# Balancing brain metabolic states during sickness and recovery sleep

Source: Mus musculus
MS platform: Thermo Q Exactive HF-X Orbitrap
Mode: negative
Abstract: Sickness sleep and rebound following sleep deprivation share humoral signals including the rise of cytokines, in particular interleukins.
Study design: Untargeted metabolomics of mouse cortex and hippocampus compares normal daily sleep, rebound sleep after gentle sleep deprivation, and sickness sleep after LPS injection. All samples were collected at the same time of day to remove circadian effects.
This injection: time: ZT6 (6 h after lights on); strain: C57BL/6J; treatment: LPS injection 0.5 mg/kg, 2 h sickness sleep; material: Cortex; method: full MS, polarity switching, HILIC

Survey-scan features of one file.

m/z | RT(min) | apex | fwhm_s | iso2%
138.0671 | 4.88 | 1.1e6 | 6 | -
107.0442 | 4.88 | 1.1e6 | 5 | -
173.0467 | 4.88 | 1.1e6 | 3 | -
95.0250 | 4.88 | 1.0e6 | 3 | -
107.0250 | 4.88 | 1.0e6 | 6 | -
121.0406 | 4.88 | 9.2e5 | 5 | -
125.0355 | 4.88 | 8.9e5 | 3 | -
134.0722 | 4.88 | 8.2e5 | 6 | -
161.0832 | 4.88 | 7.9e5 | 5 | -
201.0780 | 4.88 | 7.6e5 | 5 | -
166.0619 | 4.88 | 7.2e5 | 8 | -
137.0355 | 4.88 | 7.1e5 | 5 | -
185.0828 | 4.88 | 6.9e5 | 5 | -
204.0888 | 4.88 | 6.8e5 | 3 | -
210.0784 | 4.88 | 6.4e5 | 5 | -
162.0784 | 4.88 | 5.5e5 | 5 | -
183.0674 | 4.88 | 5.4e5 | 7 | -
135.0565 | 4.88 | 5.3e5 | 6 | -
199.0623 | 4.88 | 5.2e5 | 9 | -
113.0355 | 4.88 | 5.0e5 | 5 | -
111.0562 | 4.88 | 4.9e5 | 5 | -
159.0310 | 4.88 | 4.9e5 | 5 | -
127.0511 | 4.88 | 4.9e5 | 6 | -
81.0457 | 4.88 | 4.8e5 | 5 | -
97.0406 | 4.88 | 4.7e5 | 6 | -
112.0408 | 4.88 | 4.6e5 | 5 | -
151.0511 | 4.88 | 4.6e5 | 10 | -
164.0828 | 4.88 | 4.2e5 | 5 | -
82.0298 | 4.88 | 3.9e5 | 6 | -
176.0575 | 4.88 | 3.9e5 | 3 | -
143.0358 | 4.88 | 3.8e5 | 5 | -
219.0882 | 4.88 | 3.7e5 | 5 | -
231.0997 | 4.88 | 3.7e5 | 6 | -
164.0576 | 4.88 | 3.6e5 | 7 | -
99.0199 | 4.88 | 3.4e5 | 6 | -
188.0937 | 4.88 | 3.3e5 | 5 | -
135.0312 | 4.90 | 1.4e6 | 6 | -
84.0090 | 4.91 | 9.9e5 | 10 | -
123.0215 | 4.91 | 3.7e5 | 11 | -
159.0675 | 4.93 | 4.4e5 | 6 | -
157.0520 | 4.93 | 3.6e5 | 6 | -
164.0716 | 4.95 | 1.7e6 | 6 | -
174.0987 | 4.95 | 1.3e6 | 7 | -
245.0777 | 4.95 | 5.2e5 | 18 | -
119.0348 | 4.97 | 5.2e5 | 34 | -
76.9700 | 5.01 | 5.6e5 | 6 | -
146.0457 | 5.03 | 1.0e6 | 8 | -
129.0919 | 5.07 | 2.6e6 | 80 | -
165.0748 | 5.07 | 1.0e6 | 8 | -
328.0450 | 5.08 | 4.3e6 | 27 | -
111.0198 | 5.08 | 3.4e6 | 6 | -
166.9935 | 5.08 | 1.1e6 | 12 | -
322.1141 | 5.08 | 6.0e5 | 29 | -
173.0953 | 5.08 | 6.0e5 | 6 | -
346.1188 | 5.08 | 3.3e5 | 18 | -
121.0293 | 5.10 | 4.1e6 | 6 | -
87.0450 | 5.10 | 3.8e6 | 24 | -
75.0087 | 5.10 | 7.9e5 | 24 | -
96.9695 | 5.12 | 1.5e6 | 23 | -
146.0457 | 5.14 | 1.9e6 | 6 | -
189.0403 | 5.16 | 6.9e5 | 8 | -
121.0518 | 5.18 | 3.8e6 | 5 | -
134.0359 | 5.18 | 3.5e6 | 5 | -
163.0624 | 5.18 | 3.5e6 | 5 | 3
148.0516 | 5.18 | 3.3e6 | 5 | -
131.0362 | 5.18 | 3.3e6 | 6 | -
133.0519 | 5.18 | 2.9e6 | 5 | -
145.0519 | 5.18 | 2.8e6 | 5 | -
91.0301 | 5.18 | 2.5e6 | 5 | -
122.0359 | 5.18 | 2.3e6 | 5 | -
120.0566 | 5.18 | 2.2e6 | 5 | -
136.0515 | 5.18 | 2.2e6 | 5 | -
118.0410 | 5.18 | 2.0e6 | 5 | -
147.0675 | 5.18 | 2.0e6 | 5 | -
111.0199 | 5.18 | 2.0e6 | 5 | -
175.0624 | 5.18 | 1.9e6 | 6 | -
157.0519 | 5.18 | 1.8e6 | 5 | -
150.0671 | 5.18 | 1.8e6 | 5 | -
124.0515 | 5.18 | 1.8e6 | 5 | -
159.0676 | 5.18 | 1.6e6 | 6 | -
92.0253 | 5.18 | 1.4e6 | 8 | -
130.0409 | 5.18 | 1.4e6 | 5 | -
149.0466 | 5.18 | 1.2e6 | 5 | -
189.0780 | 5.18 | 1.2e6 | 8 | -
177.0780 | 5.18 | 1.2e6 | 5 | -
110.0359 | 5.18 | 1.2e6 | 5 | -
105.0457 | 5.18 | 1.2e6 | 5 | -
186.0784 | 5.18 | 1.2e6 | 5 | -
82.0410 | 5.18 | 1.1e6 | 5 | -
162.0672 | 5.18 | 1.1e6 | 5 | -
108.0202 | 5.18 | 1.1e6 | 6 | -
138.0671 | 5.18 | 9.8e5 | 5 | -
161.0466 | 5.18 | 9.8e5 | 5 | -
95.0250 | 5.18 | 9.4e5 | 5 | -
173.0831 | 5.18 | 9.2e5 | 5 | -
187.0621 | 5.18 | 8.0e5 | 5 | -
146.0722 | 5.18 | 8.0e5 | 6 | -
125.0355 | 5.18 | 7.4e5 | 6 | -
108.0566 | 5.18 | 7.3e5 | 6 | -
121.0406 | 5.18 | 7.2e5 | 5 | -
134.0723 | 5.18 | 7.1e5 | 6 | -
166.0617 | 5.18 | 6.7e5 | 6 | -
198.0784 | 5.18 | 6.7e5 | 6 | -
137.0355 | 5.18 | 6.6e5 | 5 | -
144.0566 | 5.18 | 6.5e5 | 6 | -
161.0831 | 5.18 | 6.4e5 | 7 | -
201.0777 | 5.18 | 6.2e5 | 7 | -
204.0887 | 5.18 | 5.6e5 | 5 | -
135.0563 | 5.18 | 5.1e5 | 6 | -
174.0785 | 5.18 | 5.1e5 | 6 | -
113.0355 | 5.18 | 4.6e5 | 5 | -
162.0784 | 5.18 | 4.3e5 | 6 | -
123.0199 | 5.18 | 4.0e5 | 9 | -
138.0307 | 5.18 | 3.9e5 | 8 | -
127.0512 | 5.18 | 3.8e5 | 5 | -
151.0512 | 5.18 | 3.8e5 | 7 | -
164.0826 | 5.18 | 3.6e5 | 6 | -
123.0675 | 5.18 | 3.4e5 | 7 | -
199.0620 | 5.18 | 3.3e5 | 6 | -
187.0722 | 5.20 | 7.2e5 | 10 | -
101.0607 | 5.22 | 4.5e6 | 18 | -
121.0294 | 5.22 | 4.0e6 | 8 | -
217.0828 | 5.22 | 2.6e6 | 16 | 8
146.0457 | 5.22 | 2.2e6 | 24 | -
193.0715 | 5.22 | 1.2e6 | 18 | -
173.0954 | 5.22 | 1.2e6 | 8 | -
76.9700 | 5.22 | 6.2e5 | 14 | -
239.1400 | 5.22 | 3.9e5 | 195 | -
147.0450 | 5.22 | 3.9e5 | 16 | -
91.0300 | 5.23 | 4.4e5 | 6 | -
156.0752 | 5.25 | 3.5e5 | 18 | -
93.0345 | 5.29 | 3.7e6 | 29 | -
84.0090 | 5.29 | 1.2e6 | 6 | -
135.0663 | 5.31 | 1.2e6 | 8 | -
112.9854 | 5.31 | 7.6e5 | 37 | -
143.1076 | 5.35 | 3.2e6 | 9 | -
189.0403 | 5.35 | 1.3e6 | 15 | -
84.0090 | 5.35 | 1.1e6 | 8 | -
121.0293 | 5.37 | 3.9e6 | 9 | -
138.0195 | 5.37 | 3.3e6 | 9 | -
85.0294 | 5.37 | 1.3e6 | 57 | -
75.0087 | 5.39 | 8.5e5 | 40 | -
132.0566 | 5.40 | 4.6e6 | 5 | -
121.0518 | 5.40 | 3.9e6 | 3 | -
163.0624 | 5.40 | 3.4e6 | 8 | -
145.0518 | 5.40 | 3.1e6 | 3 | -
83.0250 | 5.40 | 2.9e6 | 5 | -
136.0514 | 5.40 | 2.9e6 | 5 | -
148.0515 | 5.40 | 2.8e6 | 5 | -
82.0410 | 5.40 | 2.4e6 | 5 | -
134.0359 | 5.40 | 2.4e6 | 5 | -
91.0301 | 5.40 | 2.3e6 | 5 | -
131.0361 | 5.40 | 2.2e6 | 8 | -
133.0518 | 5.40 | 2.1e6 | 5 | -
122.0358 | 5.40 | 1.9e6 | 5 | -
150.0671 | 5.40 | 1.9e6 | 5 | -
147.0675 | 5.40 | 1.8e6 | 5 | -
175.0623 | 5.40 | 1.8e6 | 8 | -
124.0514 | 5.40 | 1.8e6 | 5 | -
120.0566 | 5.40 | 1.7e6 | 5 | -
92.0253 | 5.40 | 1.5e6 | 5 | -
159.0675 | 5.40 | 1.5e6 | 8 | -
157.0519 | 5.40 | 1.4e6 | 6 | -
177.0780 | 5.40 | 1.4e6 | 6 | -
135.0662 | 5.40 | 1.3e6 | 9 | -
162.0672 | 5.40 | 1.3e6 | 6 | -
118.0409 | 5.40 | 1.2e6 | 5 | -
108.0202 | 5.40 | 1.2e6 | 6 | -
149.0467 | 5.40 | 1.2e6 | 6 | -
110.0358 | 5.40 | 1.2e6 | 5 | -
189.0781 | 5.40 | 1.1e6 | 8 | -
111.0198 | 5.40 | 1.1e6 | 5 | -
186.0784 | 5.40 | 1.0e6 | 8 | -
173.0831 | 5.40 | 1.0e6 | 8 | -
130.0409 | 5.40 | 1.0e6 | 6 | -
138.0671 | 5.40 | 9.7e5 | 5 | -
134.0722 | 5.40 | 9.3e5 | 6 | -
105.0457 | 5.40 | 9.2e5 | 5 | -
160.0627 | 5.40 | 9.2e5 | 8 | -
202.0733 | 5.40 | 8.9e5 | 8 | -
68.0141 | 5.40 | 8.5e5 | 6 | -
81.0457 | 5.40 | 8.2e5 | 5 | -
172.0628 | 5.40 | 8.2e5 | 8 | -
125.0355 | 5.40 | 7.8e5 | 5 | -
97.0406 | 5.40 | 7.1e5 | 5 | -
166.0617 | 5.40 | 7.0e5 | 6 | -
146.0722 | 5.40 | 7.0e5 | 6 | -
198.0784 | 5.40 | 6.8e5 | 8 | -
111.0562 | 5.40 | 6.7e5 | 5 | -
108.0566 | 5.40 | 6.6e5 | 8 | -
137.0355 | 5.40 | 6.4e5 | 5 | -
98.0246 | 5.40 | 6.2e5 | 38 | -
152.0463 | 5.40 | 6.2e5 | 7 | -
187.0624 | 5.40 | 6.0e5 | 9 | -
200.0939 | 5.40 | 5.9e5 | 8 | -
140.0464 | 5.40 | 5.9e5 | 6 | -
190.0733 | 5.40 | 5.8e5 | 8 | -
144.0565 | 5.40 | 5.8e5 | 8 | -
216.0888 | 5.40 | 5.7e5 | 7 | -
121.0406 | 5.40 | 5.5e5 | 6 | -
151.0623 | 5.40 | 5.4e5 | 6 | -
84.0202 | 5.40 | 5.0e5 | 8 | -
127.0511 | 5.40 | 4.9e5 | 5 | -
113.0355 | 5.40 | 4.6e5 | 5 | -
148.0627 | 5.40 | 4.5e5 | 8 | -
99.0199 | 5.40 | 4.5e5 | 5 | -
161.0831 | 5.40 | 4.5e5 | 7 | -
178.0620 | 5.40 | 4.4e5 | 8 | -
150.0307 | 5.40 | 4.3e5 | 8 | -
201.0777 | 5.40 | 4.3e5 | 8 | -
174.0784 | 5.40 | 4.3e5 | 6 | -
213.0893 | 5.40 | 4.1e5 | 8 | -
204.0886 | 5.40 | 4.1e5 | 5 | -
112.0405 | 5.40 | 4.0e5 | 5 | -
191.0573 | 5.40 | 3.9e5 | 10 | -
164.0826 | 5.40 | 3.9e5 | 5 | -
86.0247 | 5.40 | 3.9e5 | 114 | -
215.1049 | 5.40 | 3.9e5 | 8 | -
154.0620 | 5.40 | 3.8e5 | 8 | -
139.0511 | 5.40 | 3.7e5 | 6 | -
135.0563 | 5.40 | 3.7e5 | 9 | -
90.0097 | 5.40 | 3.7e5 | 10 | -
138.0307 | 5.40 | 3.7e5 | 7 | -
114.0195 | 5.40 | 3.6e5 | 5 | -
93.0093 | 5.40 | 3.5e5 | 5 | -
137.0467 | 5.40 | 3.4e5 | 8 | -
76.9700 | 5.42 | 5.7e5 | 14 | -
124.9912 | 5.46 | 1.1e6 | 6 | -
189.0403 | 5.46 | 8.8e5 | 6 | -
121.0293 | 5.50 | 4.2e6 | 8 | -
138.0195 | 5.50 | 3.4e6 | 8 | -
219.1752 | 5.50 | 2.8e6 | 16 | -
235.0822 | 5.50 | 1.2e6 | 31 | -
93.0012 | 5.50 | 7.2e5 | 201 | -
93.0345 | 5.52 | 3.7e6 | 42 | -
187.0722 | 5.52 | 2.8e6 | 32 | -
128.0352 | 5.52 | 2.4e6 | 7 | -
111.0086 | 5.52 | 8.2e5 | 15 | -
87.0450 | 5.54 | 3.7e6 | 16 | -
143.1076 | 5.56 | 3.3e6 | 8 | -
91.0220 | 5.57 | 4.7e6 | 17 | -
73.0294 | 5.57 | 2.1e6 | 59 | -
84.0090 | 5.57 | 1.0e6 | 9 | -
169.0981 | 5.57 | 8.6e5 | 106 | -
151.0399 | 5.57 | 7.4e5 | 135 | -
166.9935 | 5.61 | 1.2e6 | 26 | -
121.0293 | 5.63 | 4.0e6 | 8 | -
128.0352 | 5.63 | 2.3e6 | 7 | -
123.0215 | 5.65 | 3.5e5 | 10 | -
147.0297 | 5.73 | 4.0e5 | 18 | -
171.1389 | 5.78 | 1.4e6 | 24 | -
87.0450 | 5.80 | 3.4e6 | 20 | -
111.0086 | 5.80 | 7.8e5 | 9 | -
107.0362 | 5.80 | 4.7e5 | 5 | -
96.9695 | 5.82 | 1.6e6 | 34 | -
84.0090 | 5.82 | 1.0e6 | 15 | -
95.9800 | 5.82 | 7.3e5 | 45 | -
130.0871 | 5.84 | 4.1e6 | 6 | -
219.1752 | 5.84 | 2.8e6 | 26 | -
255.2328 | 5.84 | 2.4e6 | 27 | -
73.0294 | 5.84 | 2.0e6 | 26 | -
80.9167 | 5.84 | 1.8e6 | 18 | -
140.9191 | 5.86 | 5.1e5 | 19 | -
254.9331 | 5.86 | 3.4e5 | 20 | -
121.0294 | 5.88 | 4.2e6 | 9 | -
78.9188 | 5.88 | 1.5e6 | 20 | -
272.9437 | 5.88 | 9.7e5 | 21 | -
252.9352 | 5.88 | 3.6e5 | 20 | -
84.0090 | 5.90 | 1.1e6 | 18 | -
270.9457 | 5.90 | 1.0e6 | 19 | -
142.9170 | 5.90 | 5.6e5 | 19 | -
106.0409 | 5.91 | 2.7e6 | 5 | -
166.9935 | 5.91 | 1.1e6 | 18 | -
320.0918 | 5.91 | 9.9e5 | 18 | -
91.0300 | 5.91 | 3.6e5 | 6 | -
107.0362 | 5.91 | 3.6e5 | 5 | -
76.9700 | 5.93 | 7.0e5 | 31 | -
174.9564 | 5.93 | 4.4e5 | 8 | -
94.9899 | 5.93 | 3.5e5 | 19 | -
147.0297 | 5.97 | 6.8e5 | 14 | -
116.0715 | 5.97 | 4.5e5 | 19 | -
138.0195 | 5.99 | 3.5e6 | 34 | -
174.9564 | 5.99 | 5.2e5 | 7 | -
132.0300 | 5.99 | 5.0e5 | 27 | -
199.0375 | 6.01 | 4.7e6 | 7 | -
169.0980 | 6.01 | 1.1e6 | 54 | -
166.9935 | 6.01 | 1.0e6 | 8 | -
136.1009 | 6.01 | 4.4e5 | 15 | -
91.0220 | 6.05 | 4.5e6 | 9 | -
106.0409 | 6.05 | 1.4e6 | 5 | -
178.0719 | 6.05 | 5.8e5 | 18 | -
107.0362 | 6.05 | 4.0e5 | 7 | -
95.9800 | 6.07 | 8.8e5 | 18 | -
155.0461 | 6.07 | 6.1e5 | 21 | -
264.1086 | 6.07 | 5.7e5 | 17 | -
202.1083 | 6.07 | 3.9e5 | 21 | -
270.1015 | 6.07 | 3.9e5 | 21 | -
121.0293 | 6.08 | 4.1e6 | 15 | -
128.0352 | 6.08 | 3.4e6 | 24 | -
87.0450 | 6.08 | 3.2e6 | 6 | -
143.1075 | 6.08 | 3.2e6 | 34 | -
123.0215 | 6.10 | 5.7e5 | 24 | -
111.0086 | 6.12 | 9.3e5 | 19 | -
76.9699 | 6.12 | 7.4e5 | 9 | -
91.0220 | 6.14 | 4.6e6 | 20 | -
121.0504 | 6.16 | 3.8e5 | 14 | -
94.9900 | 6.16 | 3.4e5 | 26 | -
157.1232 | 6.18 | 4.2e6 | 60 | -
128.0352 | 6.18 | 3.2e6 | 9 | -
237.1243 | 6.18 | 1.6e6 | 113 | -
151.0259 | 6.18 | 1.2e6 | 5 | -
166.9935 | 6.18 | 1.1e6 | 8 | -
112.9862 | 6.18 | 6.0e5 | 5 | -
121.0293 | 6.20 | 4.1e6 | 10 | -
138.0195 | 6.20 | 3.6e6 | 38 | -
93.0344 | 6.20 | 3.6e6 | 8 | -
143.1075 | 6.20 | 3.2e6 | 8 | -
85.0294 | 6.20 | 1.0e6 | 8 | -
102.0559 | 6.20 | 7.3e5 | 97 | -
255.2328 | 6.25 | 2.0e6 | 107 | -
101.0606 | 6.27 | 4.1e6 | 20 | -
89.0243 | 6.27 | 1.8e6 | 63 | -
135.0311 | 6.29 | 2.6e6 | 11 | -
147.0297 | 6.29 | 1.2e6 | 21 | -
95.9800 | 6.29 | 9.2e5 | 11 | -
478.1611 | 6.29 | 7.7e5 | 14 | -
87.0086 | 6.29 | 6.3e5 | 27 | -
96.9773 | 6.29 | 6.3e5 | 89 | -
535.1542 | 6.29 | 4.2e5 | 10 | -
173.0089 | 6.31 | 1.1e6 | 24 | -
111.0086 | 6.31 | 1.1e6 | 9 | -
166.9935 | 6.31 | 1.1e6 | 10 | -
84.0090 | 6.31 | 1.1e6 | 8 | -
449.0243 | 6.31 | 4.0e5 | 14 | -
268.0707 | 6.31 | 3.8e5 | 11 | -
254.0152 | 6.31 | 3.7e5 | 35 | -
143.1076 | 6.35 | 3.1e6 | 18 | -
391.0645 | 6.35 | 6.4e5 | 24 | -
105.0192 | 6.35 | 4.5e5 | 33 | -
350.1090 | 6.35 | 4.1e5 | 26 | -
136.1010 | 6.35 | 3.3e5 | 12 | -
87.0450 | 6.37 | 3.2e6 | 24 | -
342.5669 | 6.37 | 3.3e5 | 8 | -
78.9589 | 6.39 | 4.4e5 | 26 | -
95.9800 | 6.44 | 1.0e6 | 11 | -
84.0090 | 6.44 | 9.3e5 | 5 | -
115.0763 | 6.46 | 4.7e6 | 20 | -
91.0220 | 6.46 | 4.4e6 | 6 | -
128.0352 | 6.46 | 3.4e6 | 18 | -
219.1752 | 6.46 | 3.0e6 | 26 | -
76.9700 | 6.46 | 8.7e5 | 34 | -
102.0559 | 6.46 | 6.9e5 | 8 | -
78.9590 | 6.46 | 5.2e5 | 6 | -
172.9577 | 6.46 | 5.2e5 | 76 | -
390.1339 | 6.46 | 5.1e5 | 8 | -
152.9957 | 6.48 | 1.2e6 | 27 | -
121.0293 | 6.50 | 4.1e6 | 16 | -
93.0345 | 6.50 | 3.6e6 | 16 | -
96.9695 | 6.50 | 2.8e6 | 12 | -
163.0611 | 6.50 | 2.4e6 | 12 | -
123.0215 | 6.50 | 6.5e5 | 55 | -
136.0402 | 6.50 | 3.5e5 | 10 | -
115.0763 | 6.52 | 4.7e6 | 8 | -
148.0436 | 6.52 | 2.0e6 | 14 | 5
166.9935 | 6.52 | 1.0e6 | 11 | -
91.0220 | 6.54 | 4.5e6 | 40 | -
147.0297 | 6.54 | 1.6e6 | 18 | -
208.9856 | 6.54 | 1.2e6 | 5 | -
84.0090 | 6.54 | 1.1e6 | 7 | -
123.9019 | 6.54 | 3.7e5 | 20 | -
226.9963 | 6.55 | 3.6e6 | 7 | -
135.0298 | 6.55 | 3.4e6 | 7 | -
98.9667 | 6.55 | 1.4e6 | 6 | -
102.0559 | 6.55 | 6.5e5 | 72 | -
196.0647 | 6.57 | 9.2e5 | 6 | -
228.9932 | 6.59 | 1.5e6 | 8 | -
173.0565 | 6.59 | 5.9e5 | 15 | -
166.9935 | 6.61 | 1.1e6 | 8 | -
372.9705 | 6.61 | 1.1e6 | 76 | -
84.0090 | 6.61 | 9.5e5 | 5 | -
121.0293 | 6.65 | 3.9e6 | 16 | -
147.0297 | 6.65 | 1.5e6 | 8 | -
222.0981 | 6.65 | 6.2e5 | 15 | -
219.1753 | 6.67 | 2.8e6 | 36 | -
196.0647 | 6.67 | 1.4e6 | 6 | -
95.9800 | 6.67 | 9.9e5 | 10 | -
73.0294 | 6.69 | 1.7e6 | 12 | -
258.0747 | 6.69 | 6.3e5 | 12 | -
128.0352 | 6.80 | 3.7e6 | 15 | -
166.9935 | 6.80 | 1.2e6 | 30 | -
84.0090 | 6.80 | 1.1e6 | 21 | -
111.0086 | 6.80 | 1.1e6 | 17 | -
85.0294 | 6.80 | 9.2e5 | 7 | -
95.9801 | 6.80 | 9.0e5 | 24 | -
187.0974 | 6.80 | 6.9e5 | 9 | -
99.0086 | 6.80 | 6.0e5 | 67 | -
142.9984 | 6.82 | 9.5e5 | 14 | -
170.9967 | 6.82 | 7.0e5 | 95 | -
85.0294 | 6.86 | 1.0e6 | 6 | -
316.9805 | 6.86 | 5.4e5 | 12 | -
